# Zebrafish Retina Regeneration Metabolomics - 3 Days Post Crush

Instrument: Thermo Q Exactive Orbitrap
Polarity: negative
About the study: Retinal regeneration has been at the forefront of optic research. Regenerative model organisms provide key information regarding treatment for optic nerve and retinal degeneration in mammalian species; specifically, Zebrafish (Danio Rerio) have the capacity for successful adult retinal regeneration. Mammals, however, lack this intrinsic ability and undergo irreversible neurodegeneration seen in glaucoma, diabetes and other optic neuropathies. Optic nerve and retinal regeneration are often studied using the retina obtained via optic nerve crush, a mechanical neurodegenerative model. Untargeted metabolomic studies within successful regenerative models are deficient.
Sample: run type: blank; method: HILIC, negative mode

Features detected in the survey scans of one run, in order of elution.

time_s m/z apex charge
652 412.935 2.0e4 -
653 530.905 3.1e4 -
653 149.035 2.2e4 -
653 126.019 2.1e4 -
653 473.284 2.1e4 -
653 123.044 2.0e4 -
654 242.080 2.1e5 -
654 136.107 2.1e5 -
654 194.910 3.8e4 -
654 135.056 3.7e4 -
654 387.027 3.6e4 -
654 234.982 2.9e4 -
654 412.951 2.2e4 -
655 116.025 7.5e4 -
655 140.025 5.5e4 -
655 90.009 4.7e4 -
655 219.978 2.6e4 -
655 90.027 2.5e4 -
655 161.035 1.7e4 -
656 217.009 3.0e4 -
656 151.051 2.4e4 -
656 434.933 2.3e4 -
656 294.914 2.0e4 -
656 144.074 2.0e4 -
656 216.013 2.0e4 -
656 260.976 1.8e4 -
657 231.979 2.2e4 -
657 283.029 1.7e4 -
658 234.959 2.9e4 -
658 134.024 2.1e4 -
659 141.019 9.5e4 -
659 147.029 4.1e4 -
659 192.955 2.5e4 -
659 179.071 2.2e4 -
661 104.024 2.2e5 -
661 153.030 2.7e4 -
661 139.022 2.0e4 -
662 120.056 6.1e4 -
662 225.062 2.3e4 -
662 201.113 2.2e4 -
662 139.014 1.7e4 -
663 141.019 8.0e4 -
663 209.004 2.5e4 -
663 418.969 2.5e4 -
663 147.946 2.0e4 -
663 116.021 1.9e4 -
664 270.927 3.1e4 -
664 155.046 2.6e4 -
664 152.043 1.9e4 -
665 125.035 4.7e4 -
665 110.043 2.0e4 -
666 391.910 3.1e4 -
666 202.906 2.8e4 -
666 187.134 2.4e4 -
666 136.862 2.1e4 -
667 162.086 2.3e4 -
669 353.945 1.7e5 -
669 372.899 4.8e4 -
669 98.043 2.8e4 -
669 195.910 2.3e4 -
670 104.024 1.9e5 -
670 156.998 1.4e5 -
670 336.965 5.0e4 -
670 390.915 3.8e4 -
670 126.019 2.6e4 -
670 111.044 2.4e4 -
670 158.035 2.3e4 -
670 87.717 2.1e4 -
670 113.035 2.1e4 -
670 236.066 1.8e4 -
671 162.067 2.2e4 -
671 432.866 2.1e4 -
672 174.955 1.9e5 -
672 336.911 2.9e4 -
672 168.030 2.1e4 -
672 123.044 2.0e4 -
673 146.053 3.2e4 -
673 213.926 3.1e4 -
673 119.036 2.8e4 -
673 204.904 2.5e4 -
674 232.870 6.3e4 -
674 194.910 4.8e4 -
674 197.903 3.5e4 -
674 90.027 2.8e4 -
674 317.983 2.6e4 -
674 197.910 2.1e4 -
676 369.872 5.3e4 -
676 527.449 4.8e4 -
676 446.850 3.8e4 -
676 410.828 2.6e4 -
677 288.900 2.1e5 -
677 428.839 8.0e4 -
677 332.851 3.2e4 -
677 275.881 3.2e4 -
678 371.901 1.2e5 -
678 102.063 9.6e4 -
678 74.032 2.9e4 -
678 134.024 2.8e4 -
678 474.909 2.4e4 -
679 448.826 5.3e4 -
